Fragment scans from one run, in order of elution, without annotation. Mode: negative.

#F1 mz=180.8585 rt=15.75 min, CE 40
DOMINANT (>30%) | 180.8583
MINOR (<5%) | 164.8945	163.8869	161.0016	160.9844	140.9950	136.9827	132.9894	92.9923	79.9559	68.9941

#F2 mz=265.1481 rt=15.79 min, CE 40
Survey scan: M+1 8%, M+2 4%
DOMINANT (>30%) | 265.1479	96.9586
INTERMEDIATE (5-30%) | 244.9847	216.9889
MINOR (<5%) | 224.9968

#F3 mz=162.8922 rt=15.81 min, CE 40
DOMINANT (>30%) | 162.8926
INTERMEDIATE (5-30%) | 145.8895	142.9918	92.9943
MINOR (<5%) | 143.0105	135.0443	119.0496	118.9916	116.9267	116.9195	94.9926	79.9558	68.9942	61.9869

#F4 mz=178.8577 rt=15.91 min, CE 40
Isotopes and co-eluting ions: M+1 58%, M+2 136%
DOMINANT (>30%) | 178.8577
INTERMEDIATE (5-30%) | 162.8925	161.8849
MINOR (<5%) | 159.0053	156.0029	143.8641	141.8671	138.9989	134.9866	130.9915	121.0284	116.9194	92.9945	90.9969

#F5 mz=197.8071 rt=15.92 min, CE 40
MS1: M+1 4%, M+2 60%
DOMINANT (>30%) | 197.8074	162.8382	160.8412	61.9868

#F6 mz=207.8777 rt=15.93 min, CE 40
DOMINANT (>30%) | 161.8847
INTERMEDIATE (5-30%) | 207.8781

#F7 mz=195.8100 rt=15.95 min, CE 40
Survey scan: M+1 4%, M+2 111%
DOMINANT (>30%) | 195.8104	160.8411	61.9868
MINOR (<5%) | 163.8890

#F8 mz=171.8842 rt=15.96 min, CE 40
DOMINANT (>30%) | 130.0861	125.8912	61.9868	58.0283
INTERMEDIATE (5-30%) | 171.8844	154.0863	136.8617	128.1069	112.0754

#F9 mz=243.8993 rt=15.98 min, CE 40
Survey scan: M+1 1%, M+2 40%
DOMINANT (>30%) | 61.9868
INTERMEDIATE (5-30%) | 243.8997	197.9058

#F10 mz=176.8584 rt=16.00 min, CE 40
DOMINANT (>30%) | 176.8579
INTERMEDIATE (5-30%) | 92.9942
MINOR (<5%) | 160.8919	159.8846	144.8895	141.8670	133.0643	128.9946	116.9948	115.9193	113.0003

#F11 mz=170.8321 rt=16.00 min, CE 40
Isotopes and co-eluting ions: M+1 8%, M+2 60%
DOMINANT (>30%) | 170.8323
INTERMEDIATE (5-30%) | 142.9915	104.9944	92.9943	61.9869
MINOR (<5%) | 150.9990	130.9941	127.0737	125.8915	124.8930	123.0038	120.9893	82.9925	69.9534	69.9499	68.9939	56.0736	55.9039

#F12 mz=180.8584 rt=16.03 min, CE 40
DOMINANT (>30%) | 180.8582
MINOR (<5%) | 164.8945	163.8869	161.0011	136.9822	132.9896	79.9559	68.9941

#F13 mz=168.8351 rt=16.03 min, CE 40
DOMINANT (>30%) | 168.8353
INTERMEDIATE (5-30%) | 128.9944	120.9893	104.9944	92.9943	68.9942
MINOR (<5%) | 158.9207	149.0013	148.9838	128.1619	125.0960	115.9188	97.0643	94.0024

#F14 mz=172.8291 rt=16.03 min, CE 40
DOMINANT (>30%) | 172.8299
INTERMEDIATE (5-30%) | 156.8941	155.8861	152.9960	132.9891	131.0898	111.0801	104.9943	61.9868	58.0282
MINOR (<5%) | 155.0904	130.0864	129.1103	126.8891	113.0788	102.9988	99.9244	69.9315

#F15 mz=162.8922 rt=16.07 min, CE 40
DOMINANT (>30%) | 162.8926
INTERMEDIATE (5-30%) | 145.8895	142.9915	116.9194	92.9943
MINOR (<5%) | 121.0400	119.0494	118.9914	94.9925	91.0176	86.9758	79.9558	68.9943	61.9868

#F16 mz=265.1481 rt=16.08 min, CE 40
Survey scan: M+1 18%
DOMINANT (>30%) | 265.1479	96.9586
MINOR (<5%) | 244.9843	224.9978	216.9888	178.9917

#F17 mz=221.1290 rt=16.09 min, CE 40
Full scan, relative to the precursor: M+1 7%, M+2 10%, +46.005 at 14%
DOMINANT (>30%) | 221.1298	176.1074	160.8920	159.8838	154.9913	144.8966	136.0756	94.0649	61.9868
INTERMEDIATE (5-30%) | 200.9973	188.8874	177.0351	174.8793	161.8932	152.9945	137.0016	133.0437	92.9945

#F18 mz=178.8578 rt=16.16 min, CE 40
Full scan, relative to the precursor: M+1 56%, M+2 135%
DOMINANT (>30%) | 178.8577
INTERMEDIATE (5-30%) | 162.8925	161.8847
MINOR (<5%) | 159.0049	158.9877	138.9986	134.9870	130.9918	116.9192	92.9942	90.9968

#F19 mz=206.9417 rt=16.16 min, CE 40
DOMINANT (>30%) | 174.8601	164.8946
INTERMEDIATE (5-30%) | 206.9424	186.9975	166.9920	160.8852	143.0489	116.9944
MINOR (<5%) | 171.8814	162.9827	118.9919	92.9943

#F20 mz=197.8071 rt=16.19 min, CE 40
DOMINANT (>30%) | 197.8073	162.8382	160.8411	61.9868

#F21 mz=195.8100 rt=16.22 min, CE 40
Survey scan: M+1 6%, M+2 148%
DOMINANT (>30%) | 195.8103	160.8411	61.9868

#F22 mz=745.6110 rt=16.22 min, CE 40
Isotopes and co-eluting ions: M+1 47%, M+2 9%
DOMINANT (>30%) | 699.6036	535.3184	398.7441	278.1588	155.1202	104.8541	97.9317	63.0659

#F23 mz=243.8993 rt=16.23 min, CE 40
DOMINANT (>30%) | 61.9868
INTERMEDIATE (5-30%) | 243.8998	197.9059

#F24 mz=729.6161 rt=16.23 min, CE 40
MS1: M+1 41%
DOMINANT (>30%) | 584.2911	456.9188	300.3164	129.8329	113.0931	61.9870	60.9316

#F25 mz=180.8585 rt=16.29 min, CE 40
DOMINANT (>30%) | 180.8583
MINOR (<5%) | 164.8944	163.8864	161.0016	143.8885	140.9949	136.9827	132.9895	104.9943	94.9923	92.9927	79.9559	68.9941

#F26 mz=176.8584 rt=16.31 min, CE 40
DOMINANT (>30%) | 176.8580
INTERMEDIATE (5-30%) | 92.9943
MINOR (<5%) | 160.8915	159.8847	157.0091	144.8904	141.8669	128.9947	116.9946	115.9193	113.0006

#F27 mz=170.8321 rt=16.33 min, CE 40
DOMINANT (>30%) | 170.8324
INTERMEDIATE (5-30%) | 142.9912	104.9943	92.9942	61.9868
MINOR (<5%) | 151.0000	143.0247	130.9934	124.8930	120.9894	99.8514	85.0521	82.9924	69.9968	69.9934

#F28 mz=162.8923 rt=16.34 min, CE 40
DOMINANT (>30%) | 162.8926
INTERMEDIATE (5-30%) | 145.8896	142.9917	116.9196	92.9943	61.9869
MINOR (<5%) | 121.0393	119.0493	119.0119	118.9913	115.9196	114.9988	94.9926	91.0176	79.9557	68.9941

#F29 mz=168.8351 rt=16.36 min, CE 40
DOMINANT (>30%) | 168.8352
INTERMEDIATE (5-30%) | 149.0012	148.9846	128.9945	120.9901	92.9944
MINOR (<5%) | 140.9950	134.8645	125.0961	125.0589	104.9945

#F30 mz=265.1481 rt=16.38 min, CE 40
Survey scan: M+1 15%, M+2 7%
DOMINANT (>30%) | 265.1480	96.9587
INTERMEDIATE (5-30%) | 216.9894

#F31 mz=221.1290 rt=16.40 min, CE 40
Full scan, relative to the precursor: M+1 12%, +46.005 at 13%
DOMINANT (>30%) | 221.1294	176.1074	160.8918	159.8841	144.8965	136.0756	61.9869
INTERMEDIATE (5-30%) | 200.9964	188.8868	177.0332	174.8794	173.0011	161.8932	154.9912	152.9944	145.8976	94.0647
MINOR (<5%) | 177.0136

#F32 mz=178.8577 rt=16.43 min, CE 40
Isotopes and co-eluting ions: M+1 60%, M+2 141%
DOMINANT (>30%) | 178.8577
INTERMEDIATE (5-30%) | 162.8925	161.8849
MINOR (<5%) | 159.0049	151.0758	143.8638	138.9989	134.9872	130.9919	116.9194	111.0043	92.9943	90.9967	65.0017

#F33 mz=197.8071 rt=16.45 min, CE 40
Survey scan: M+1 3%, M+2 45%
DOMINANT (>30%) | 197.8074	162.8382	160.8411	61.9868

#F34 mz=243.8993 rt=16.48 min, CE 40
DOMINANT (>30%) | 61.9868
INTERMEDIATE (5-30%) | 243.8997	197.9058
MINOR (<5%) | 159.8930

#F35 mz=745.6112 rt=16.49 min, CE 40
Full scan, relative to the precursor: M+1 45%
DOMINANT (>30%) | 699.6021	649.1053	638.4484	375.0537	76.9376	70.0530

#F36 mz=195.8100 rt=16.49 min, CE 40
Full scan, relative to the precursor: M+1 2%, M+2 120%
DOMINANT (>30%) | 195.8104	160.8411	61.9868
MINOR (<5%) | 163.8886

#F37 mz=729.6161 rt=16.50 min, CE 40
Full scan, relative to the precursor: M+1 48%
DOMINANT (>30%) | 724.3693	635.0820	572.4138	291.8858	61.9870

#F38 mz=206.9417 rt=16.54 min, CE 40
DOMINANT (>30%) | 174.8600	164.8945	160.8852
INTERMEDIATE (5-30%) | 206.9418	186.9981	166.9919	143.0492	116.9945
MINOR (<5%) | 171.8813	162.9819	118.9919

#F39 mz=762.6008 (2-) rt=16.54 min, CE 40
DOMINANT (>30%) | 1137.2488	968.9293	622.8577	575.7227	519.6276	454.2064	392.7434	371.5397	280.9349	230.3088	220.1278	195.3843	129.8548	112.9551	111.6968

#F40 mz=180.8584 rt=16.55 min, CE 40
DOMINANT (>30%) | 180.8583
MINOR (<5%) | 164.8946	163.8868	161.0013	160.9844	140.9944	136.9822	132.9892	130.9912	94.9923	92.9927	79.9557	68.9941

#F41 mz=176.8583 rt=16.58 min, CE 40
DOMINANT (>30%) | 176.8579
INTERMEDIATE (5-30%) | 160.8916	159.8841	92.9943
MINOR (<5%) | 162.0418	157.0090	144.8896	141.8666	137.0012	128.9940	116.9944	115.9193	113.0005	109.0086	71.0704	66.9251

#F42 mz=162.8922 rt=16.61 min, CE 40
DOMINANT (>30%) | 162.8926
INTERMEDIATE (5-30%) | 145.8895	142.9915	116.9193	92.9942
MINOR (<5%) | 121.0399	119.0494	119.0124	118.9910	114.9988	111.0715	94.9924	91.0177	79.9558	68.9942	61.9868

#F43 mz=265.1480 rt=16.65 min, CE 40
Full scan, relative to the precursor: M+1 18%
DOMINANT (>30%) | 265.1479	96.9586
INTERMEDIATE (5-30%) | 244.9838	216.9891
MINOR (<5%) | 224.9983

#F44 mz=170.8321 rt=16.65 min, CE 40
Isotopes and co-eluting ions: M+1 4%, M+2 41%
DOMINANT (>30%) | 170.8323
INTERMEDIATE (5-30%) | 142.9913	104.9944	92.9941	61.9868
MINOR (<5%) | 150.9999	130.9933	127.0743	126.0955	120.9893	102.9985	87.0033	82.9925

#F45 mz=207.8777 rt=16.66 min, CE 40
DOMINANT (>30%) | 161.8846
INTERMEDIATE (5-30%) | 207.8781

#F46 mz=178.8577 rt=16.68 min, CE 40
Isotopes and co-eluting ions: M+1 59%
DOMINANT (>30%) | 178.8576
INTERMEDIATE (5-30%) | 161.8847
MINOR (<5%) | 162.8923	159.0051	158.9879	143.8639	141.8669	138.9980	134.9867	130.9914	116.9193	111.0038	92.9942	90.9969

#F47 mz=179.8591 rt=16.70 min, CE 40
DOMINANT (>30%) | 179.8583
MINOR (<5%) | 144.8705	136.0755	135.0546	99.9244

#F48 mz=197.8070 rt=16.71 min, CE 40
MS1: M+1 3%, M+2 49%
DOMINANT (>30%) | 197.8073	162.8382	160.8411	61.9868

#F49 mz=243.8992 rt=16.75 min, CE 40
DOMINANT (>30%) | 61.9868
INTERMEDIATE (5-30%) | 243.8997	197.9058	159.8929

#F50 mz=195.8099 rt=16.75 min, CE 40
DOMINANT (>30%) | 195.8103	160.8411
INTERMEDIATE (5-30%) | 163.8888	61.9868

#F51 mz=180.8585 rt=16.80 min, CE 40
DOMINANT (>30%) | 180.8583
MINOR (<5%) | 164.8945	163.8866	161.0014	160.9844	140.9948	136.9820	132.9894	115.9198	104.9946	94.9923	92.9930	79.9557	68.9941

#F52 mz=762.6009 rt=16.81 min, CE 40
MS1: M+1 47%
DOMINANT (>30%) | 61.9868

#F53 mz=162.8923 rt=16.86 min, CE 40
DOMINANT (>30%) | 162.8926
INTERMEDIATE (5-30%) | 145.8896	142.9915	92.9943
MINOR (<5%) | 121.0395	119.0495	119.0116	118.9912	116.9195	94.9926	91.0177	79.9559	69.9955	68.9941	61.9869

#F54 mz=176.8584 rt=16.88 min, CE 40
DOMINANT (>30%) | 176.8580
INTERMEDIATE (5-30%) | 160.8917	159.8839	92.9943
MINOR (<5%) | 156.9899	144.8903	141.8666	137.0011	130.9150	128.9945	116.8463	115.9193	113.0006	110.9101	109.0091

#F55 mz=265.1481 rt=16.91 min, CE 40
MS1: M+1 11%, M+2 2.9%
DOMINANT (>30%) | 265.1480	96.9587
INTERMEDIATE (5-30%) | 216.9899
MINOR (<5%) | 244.9846

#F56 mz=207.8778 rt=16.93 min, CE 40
DOMINANT (>30%) | 161.8847
INTERMEDIATE (5-30%) | 207.8782

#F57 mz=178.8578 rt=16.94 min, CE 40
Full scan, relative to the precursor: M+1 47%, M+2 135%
DOMINANT (>30%) | 178.8577
INTERMEDIATE (5-30%) | 162.8924	161.8848
MINOR (<5%) | 159.0055	158.9863	143.0119	138.9986	134.9867	130.9915	116.9194	111.0043	92.9943	90.9968

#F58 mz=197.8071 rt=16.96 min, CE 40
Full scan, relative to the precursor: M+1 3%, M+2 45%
DOMINANT (>30%) | 197.8074	162.8382	160.8412	61.9868

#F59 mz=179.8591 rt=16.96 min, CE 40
DOMINANT (>30%) | 179.8584
MINOR (<5%) | 149.0443	147.8912	144.8706	136.0753	135.0550	97.9337

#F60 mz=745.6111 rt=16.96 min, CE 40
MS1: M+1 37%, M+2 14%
DOMINANT (>30%) | 699.6023	593.5622	486.9042	445.0076	395.0352	118.8577	100.8772	61.9870

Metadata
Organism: Mus musculus
Mass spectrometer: Thermo Q Exactive Plus Orbitrap
Time: 8 weeks post-surgery
Method: negative ion mode, reversed phase C18
Material: heart
Genotype: Fgf21 floxed control (wild type)
Treatment: transverse aortic constriction
Sample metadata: surgery: TAC
Dataset: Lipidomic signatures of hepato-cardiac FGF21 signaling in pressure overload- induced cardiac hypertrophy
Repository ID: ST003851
